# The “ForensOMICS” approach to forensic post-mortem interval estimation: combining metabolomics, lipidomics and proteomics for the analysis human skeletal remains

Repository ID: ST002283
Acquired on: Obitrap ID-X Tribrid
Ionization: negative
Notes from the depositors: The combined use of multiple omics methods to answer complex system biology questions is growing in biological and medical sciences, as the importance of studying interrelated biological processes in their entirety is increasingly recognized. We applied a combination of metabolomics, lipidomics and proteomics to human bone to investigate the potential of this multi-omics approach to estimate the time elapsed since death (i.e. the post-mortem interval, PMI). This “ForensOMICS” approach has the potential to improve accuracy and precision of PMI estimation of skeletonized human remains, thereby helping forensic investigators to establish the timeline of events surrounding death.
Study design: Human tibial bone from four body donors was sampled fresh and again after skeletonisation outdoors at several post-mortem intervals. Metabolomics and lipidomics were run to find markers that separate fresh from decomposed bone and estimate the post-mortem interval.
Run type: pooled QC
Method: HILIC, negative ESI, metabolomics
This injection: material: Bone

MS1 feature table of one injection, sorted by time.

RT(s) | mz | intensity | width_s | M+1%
449 | 815.562 | 5.9e4 | 6 | -
449 | 792.585 | 5.7e4 | 5 | -
449 | 917.666 | 5.1e4 | 23 | 72
449 | 859.660 | 4.9e4 | 24 | 49
450 | 530.368 | 1.6e5 | 91 | 35
450 | 946.702 | 1.3e5 | 27 | -
450 | 951.695 | 9.5e4 | 8 | -
450 | 875.730 | 6.5e4 | 13 | 64
450 | 863.657 | 6.3e4 | 8 | -
450 | 1008.533 | 5.8e4 | 7 | 47
450 | 684.337 | 4.6e4 | 52 | 42
450 | 940.546 | 1.9e5 | 6 | 47
450 | 605.476 | 1.0e5 | 6 | 43
450 | 934.529 | 1.0e5 | 6 | 52
450 | 794.544 | 9.5e4 | 6 | 52
450 | 837.618 | 7.8e4 | 7 | -
450 | 934.704 | 6.6e4 | 21 | -
450 | 839.620 | 5.9e4 | 6 | 35
450 | 1041.525 | 5.6e4 | 6 | 66
450 | 873.715 | 5.6e4 | 25 | -
450 | 901.539 | 5.2e4 | 5 | -
450 | 1011.762 | 5.0e4 | 22 | 66
451 | 854.588 | 1.9e5 | 5 | 54
451 | 781.544 | 1.2e5 | 5 | 49
451 | 1050.786 | 5.6e4 | 20 | -
451 | 681.528 | 1.8e5 | 5 | 46
452 | 473.398 | 2.2e5 | 5 | 40
453 | 971.714 | 2.1e5 | 21 | -
453 | 821.641 | 1.6e5 | 23 | -
453 | 509.375 | 1.0e5 | 5 | 35
453 | 977.719 | 7.6e4 | 9 | -
453 | 917.705 | 7.4e4 | 8 | 69
453 | 1003.741 | 5.1e4 | 10 | -
453 | 838.622 | 5.1e4 | 8 | -
454 | 560.347 | 9.1e4 | 31 | -
454 | 811.605 | 9.0e4 | 5 | 42
454 | 807.559 | 9.0e4 | 10 | 58
454 | 943.721 | 7.2e4 | 8 | -
454 | 889.634 | 5.2e4 | 11 | 70
454 | 547.507 | 5.2e4 | 14 | -
